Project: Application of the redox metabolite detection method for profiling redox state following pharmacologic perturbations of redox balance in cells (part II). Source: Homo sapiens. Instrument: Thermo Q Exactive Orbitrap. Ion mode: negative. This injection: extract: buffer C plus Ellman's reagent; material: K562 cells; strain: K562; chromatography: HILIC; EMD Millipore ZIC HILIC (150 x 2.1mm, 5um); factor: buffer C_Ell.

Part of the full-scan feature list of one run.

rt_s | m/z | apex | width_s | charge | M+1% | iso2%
781 | 720.971 | 9.0e4 | 11 | - | - | -
781 | 169.014 | 7.8e4 | 17 | - | - | -
781 | 251.962 | 7.4e4 | 8 | - | - | -
781 | 198.019 | 7.0e4 | 11 | - | - | -
781 | 116.072 | 6.4e4 | 24 | - | - | -
783 | 622.994 | 1.3e5 | 13 | 1 | 19 | -
785 | 521.984 | 1.1e6 | 22 | 1 | 11 | -
785 | 116.983 | 7.3e5 | 22 | - | - | -
785 | 172.025 | 4.9e5 | 24 | 1 | 5 | -
785 | 125.024 | 3.6e5 | 22 | - | - | -
785 | 168.013 | 7.4e4 | 109 | - | - | -
785 | 145.051 | 6.2e4 | 68 | - | - | -
786 | 543.950 | 2.4e5 | 24 | 1 | 32 | 23
787 | 209.031 | 2.6e5 | 74 | - | - | -
787 | 442.018 | 1.2e5 | 22 | - | - | -
787 | 392.048 | 1.0e5 | 22 | - | - | -
787 | 112.988 | 8.8e4 | 9 | - | - | -
787 | 98.025 | 7.7e4 | 137 | - | - | -
787 | 111.020 | 6.0e4 | 78 | - | - | -
788 | 386.034 | 1.2e5 | 13 | - | - | -
789 | 551.044 | 2.2e5 | 13 | - | - | -
789 | 271.473 | 9.5e4 | 17 | 2 | 33 | -
789 | 559.932 | 7.4e4 | 23 | - | - | -
789 | 476.053 | 6.6e4 | 12 | - | - | -
792 | 361.042 | 4.9e5 | 14 | 1 | 14 | 3
792 | 193.024 | 1.2e5 | 55 | - | - | -
792 | 497.032 | 9.7e4 | 11 | - | - | -
792 | 118.005 | 7.8e4 | 70 | - | - | -
792 | 149.028 | 7.7e4 | 13 | - | - | -
792 | 191.029 | 6.2e4 | 24 | - | - | -
793 | 475.049 | 3.8e5 | 13 | - | - | -
793 | 240.054 | 1.3e5 | 11 | - | - | -
793 | 595.010 | 6.8e4 | 14 | - | - | -
794 | 573.028 | 1.1e5 | 14 | 1 | 21 | -
794 | 367.053 | 8.4e4 | 22 | - | - | -
794 | 157.087 | 7.7e4 | 348 | - | - | -
794 | 356.027 | 6.3e4 | 16 | - | - | -
794 | 74.025 | 6.0e4 | 151 | - | - | -
795 | 323.147 | 7.5e4 | 16 | - | - | -
796 | 295.886 | 1.3e5 | 19 | - | - | -
796 | 349.042 | 1.2e5 | 15 | 1 | 19 | -
796 | 174.947 | 9.4e4 | 35 | - | - | -
798 | 143.108 | 5.5e5 | 35 | - | - | -
798 | 192.920 | 9.1e4 | 31 | - | - | -
798 | 198.918 | 7.8e4 | 52 | - | - | -
800 | 121.030 | 1.1e6 | 115 | - | - | -
800 | 189.004 | 1.0e6 | 13 | 1 | 5 | -
800 | 100.986 | 3.1e5 | 131 | - | - | -
800 | 84.009 | 1.4e5 | 78 | - | - | -
800 | 297.883 | 1.2e5 | 15 | - | - | -
800 | 152.927 | 9.7e4 | 41 | - | - | -
802 | 153.067 | 1.8e5 | 28 | - | - | -
802 | 156.943 | 1.5e5 | 57 | - | - | -
802 | 158.944 | 1.3e5 | 61 | - | - | -
802 | 118.952 | 1.3e5 | 63 | - | - | -
802 | 224.916 | 1.2e5 | 25 | - | - | -
802 | 220.900 | 7.9e4 | 32 | - | - | -
802 | 260.892 | 6.9e4 | 20 | - | - | -
802 | 228.932 | 6.1e4 | 22 | - | - | -
805 | 216.929 | 2.3e5 | 63 | - | - | -
805 | 122.968 | 1.5e5 | 59 | - | - | -
805 | 188.940 | 1.2e5 | 57 | - | - | -
805 | 222.915 | 7.9e4 | 20 | - | - | -
809 | 115.077 | 3.0e5 | 28 | - | - | -
809 | 133.014 | 1.8e5 | 91 | - | - | -
811 | 265.057 | 3.6e5 | 20 | 1 | 8 | -
811 | 166.023 | 2.2e5 | 137 | - | - | -
811 | 313.186 | 1.9e5 | 15 | 1 | 13 | -
811 | 385.017 | 1.1e5 | 16 | - | - | -
811 | 219.067 | 8.7e4 | 24 | - | - | -
811 | 281.022 | 7.8e4 | 22 | - | - | -
811 | 285.038 | 7.5e4 | 17 | - | - | -
811 | 223.088 | 6.9e4 | 24 | - | - | -
811 | 177.029 | 6.5e4 | 50 | - | - | -
811 | 327.032 | 6.5e4 | 22 | - | - | -
811 | 291.055 | 6.4e4 | 13 | - | - | -
811 | 142.999 | 6.4e4 | 17 | - | - | -
811 | 203.089 | 6.1e4 | 20 | - | - | -
812 | 287.039 | 1.2e5 | 21 | - | - | -
813 | 347.026 | 4.4e5 | 21 | 1 | 16 | -
813 | 187.966 | 1.3e5 | 13 | - | - | -
813 | 185.091 | 1.3e5 | 20 | - | - | -
813 | 136.965 | 7.7e4 | 33 | - | - | -
816 | 143.976 | 6.1e4 | 15 | - | - | -
818 | 440.022 | 3.1e5 | 13 | 1 | 15 | -
818 | 229.959 | 2.2e5 | 27 | - | - | -
818 | 110.025 | 1.5e5 | 20 | - | - | -
818 | 337.042 | 9.8e4 | 10 | - | - | -
818 | 122.033 | 9.1e4 | 87 | - | - | -
818 | 418.041 | 6.0e4 | 12 | - | - | -
819 | 342.045 | 9.6e5 | 13 | 1 | 13 | -
820 | 240.052 | 6.1e5 | 11 | 1 | 12 | -
820 | 364.027 | 2.3e5 | 13 | - | - | -
820 | 216.052 | 2.2e5 | 13 | 1 | 11 | -
820 | 159.528 | 1.8e5 | 13 | - | - | -
820 | 462.005 | 1.8e5 | 14 | 1 | 12 | -
820 | 663.117 | 1.4e5 | 9 | 1 | 23 | -
820 | 483.986 | 1.1e5 | 12 | - | - | -
820 | 146.046 | 8.6e4 | 87 | - | - | -
821 | 358.010 | 8.4e4 | 12 | - | - | -
822 | 128.035 | 1.1e6 | 17 | - | - | -
822 | 386.009 | 6.8e4 | 13 | 1 | 20 | -
822 | 559.983 | 6.2e4 | 14 | - | - | -
824 | 127.004 | 2.0e5 | 33 | - | - | -
826 | 264.952 | 1.4e5 | 62 | - | - | -
831 | 131.083 | 5.1e5 | 7 | - | - | -
831 | 516.967 | 9.1e4 | 26 | 1 | 6 | -
831 | 112.988 | 6.7e4 | 9 | - | - | -
833 | 94.981 | 1.0e6 | 50 | - | - | -
833 | 95.980 | 6.7e4 | 308 | - | - | -
833 | 253.002 | 6.0e4 | 8 | - | - | -
834 | 301.051 | 9.1e4 | 11 | - | - | -
834 | 391.041 | 6.7e4 | 10 | - | - | -
835 | 235.079 | 2.1e5 | 12 | - | - | -
835 | 315.046 | 1.4e5 | 9 | - | - | -
835 | 295.034 | 8.5e4 | 13 | - | - | -
835 | 154.999 | 6.7e4 | 26 | - | - | -
835 | 341.192 | 6.2e4 | 10 | - | - | -
837 | 489.158 | 1.3e5 | 11 | 1 | 19 | -
837 | 543.170 | 7.5e4 | 10 | - | - | -
840 | 94.981 | 9.6e5 | 6 | - | - | -
840 | 143.108 | 5.7e5 | 28 | - | - | -
840 | 115.004 | 2.1e5 | 135 | - | - | -
840 | 135.971 | 1.7e5 | 111 | - | - | -
840 | 566.297 | 7.4e4 | 29 | - | - | -
840 | 231.948 | 6.7e4 | 20 | - | - | -
842 | 87.009 | 2.8e5 | 124 | - | - | -
842 | 75.009 | 1.7e5 | 78 | - | - | -
842 | 174.017 | 7.4e4 | 26 | - | - | -
842 | 174.041 | 6.6e4 | 85 | - | - | -
844 | 127.999 | 1.3e5 | 43 | - | - | -
844 | 185.112 | 9.9e4 | 348 | - | - | -
844 | 135.045 | 6.9e4 | 343 | - | - | -
844 | 187.098 | 6.6e4 | 87 | - | - | -
844 | 446.197 | 6.1e4 | 30 | - | - | -
846 | 128.035 | 1.1e6 | 13 | - | - | -
846 | 237.125 | 4.3e5 | 96 | 1 | 21 | -
846 | 173.097 | 3.5e5 | 15 | - | - | -
846 | 73.030 | 2.9e5 | 105 | - | - | -
846 | 523.333 | 1.9e5 | 17 | - | - | -
846 | 114.056 | 1.8e5 | 109 | - | - | -
846 | 891.539 | 1.7e5 | 22 | - | - | -
846 | 163.062 | 9.0e4 | 253 | - | - | -
846 | 74.991 | 8.8e4 | 83 | - | - | -
846 | 989.516 | 8.7e4 | 24 | - | - | -
848 | 174.102 | 9.0e5 | 22 | 1 | 5 | -
848 | 154.062 | 2.6e5 | 46 | - | - | -
848 | 869.557 | 2.1e5 | 15 | 1 | 42 | -
848 | 559.276 | 1.8e5 | 24 | - | - | -
848 | 697.449 | 1.7e5 | 17 | 1 | 18 | -
848 | 294.135 | 7.1e4 | 45 | - | - | -
848 | 294.180 | 6.4e4 | 69 | - | - | -
848 | 793.421 | 6.3e4 | 22 | - | - | -
848 | 544.314 | 6.2e4 | 21 | - | - | -
850 | 717.426 | 3.3e5 | 22 | - | - | -
850 | 169.099 | 2.6e5 | 37 | - | - | -
850 | 967.534 | 1.0e5 | 19 | - | - | -
850 | 77.274 | 8.5e4 | 17 | - | - | -
850 | 719.402 | 8.1e4 | 17 | - | - | -
850 | 132.080 | 7.8e4 | 22 | - | - | -
850 | 173.165 | 7.7e4 | 13 | - | - | -
850 | 131.077 | 7.5e4 | 9 | - | - | -
850 | 195.051 | 7.1e4 | 43 | - | - | -
851 | 619.308 | 7.2e5 | 25 | 1 | 25 | -
851 | 543.312 | 2.6e5 | 25 | - | - | -
851 | 531.336 | 6.5e4 | 18 | - | - | -
852 | 173.112 | 4.1e5 | 17 | - | - | -
852 | 271.081 | 4.0e5 | 41 | 1 | 9 | -
852 | 183.113 | 2.5e5 | 24 | - | - | -
852 | 557.306 | 1.3e5 | 19 | - | - | -
852 | 112.988 | 1.2e5 | 22 | - | - | -
852 | 157.081 | 1.1e5 | 17 | - | - | -
852 | 239.140 | 9.9e4 | 63 | - | - | -
852 | 733.391 | 8.1e4 | 22 | - | - | -
852 | 892.540 | 7.3e4 | 19 | - | - | -
852 | 383.194 | 6.5e4 | 23 | - | - | -
852 | 761.391 | 6.4e4 | 17 | - | - | -
852 | 209.081 | 6.2e4 | 13 | - | - | -
852 | 152.035 | 6.0e4 | 337 | - | - | -
855 | 94.981 | 1.0e6 | 24 | - | - | -
855 | 173.097 | 2.9e5 | 13 | - | - | -
855 | 641.290 | 1.6e5 | 31 | - | - | -
855 | 718.429 | 1.6e5 | 22 | - | - | -
855 | 173.115 | 1.4e5 | 17 | - | - | -
855 | 815.403 | 1.1e5 | 28 | - | - | -
855 | 739.407 | 1.0e5 | 28 | - | - | -
855 | 755.374 | 1.0e5 | 24 | 1 | 32 | -
855 | 369.188 | 8.9e4 | 34 | - | - | -
855 | 384.193 | 7.8e4 | 41 | - | - | -
855 | 581.259 | 7.7e4 | 15 | 1 | 22 | -
855 | 131.079 | 6.1e4 | 11 | - | - | -
856 | 445.194 | 4.3e5 | 31 | - | - | -
856 | 235.122 | 2.5e5 | 93 | - | - | -
857 | 121.030 | 6.9e5 | 15 | - | - | -
857 | 89.024 | 4.2e5 | 41 | - | - | -
857 | 565.294 | 3.6e5 | 29 | - | - | -
857 | 293.176 | 2.8e5 | 246 | - | - | -
857 | 145.014 | 2.4e5 | 46 | - | - | -
857 | 433.175 | 1.1e5 | 28 | - | - | -
857 | 188.020 | 1.1e5 | 46 | - | - | -
